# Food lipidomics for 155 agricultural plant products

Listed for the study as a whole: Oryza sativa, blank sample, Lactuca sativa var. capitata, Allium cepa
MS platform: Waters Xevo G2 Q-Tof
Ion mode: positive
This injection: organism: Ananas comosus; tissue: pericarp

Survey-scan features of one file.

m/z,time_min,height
995.7762,5.74,7.6e2
427.3787,5.74,7.2e2
691.4964,5.74,5.5e2
732.5418,5.74,5.2e2
592.5301,5.74,5.1e2
886.6504,5.75,1.5e3
691.5064,5.75,1.1e3
805.6992,5.75,6.4e2
761.5500,5.75,6.3e2
870.6866,5.75,4.0e2
875.7402,5.76,8.5e2
1088.7999,5.76,6.9e2
664.5842,5.76,6.7e2
167.0336,5.76,4.9e2
714.4963,5.77,7.0e2
1058.7742,5.77,5.8e2
1005.7526,5.77,4.5e2
828.5899,5.77,4.5e2
1059.7595,5.79,7.4e2
1067.2839,5.79,7.0e2
857.6988,5.79,5.5e2
392.2918,5.79,5.2e2
921.1879,5.79,3.9e2
614.5683,5.80,1.5e3
889.5691,5.82,1.5e3
1065.7874,5.82,1.0e3
919.7013,5.82,9.0e2
761.5957,5.82,7.5e2
618.5430,5.82,7.0e2
169.1350,5.82,6.7e2
1035.7834,5.82,5.2e2
652.5925,5.82,4.7e2
919.6624,5.83,1.0e3
813.9194,5.83,7.2e2
169.1285,5.83,5.4e2
872.6270,5.83,1.3e3
920.1845,5.83,1.1e3
830.7014,5.83,9.5e2
816.6566,5.83,9.3e2
873.6167,5.83,4.4e2
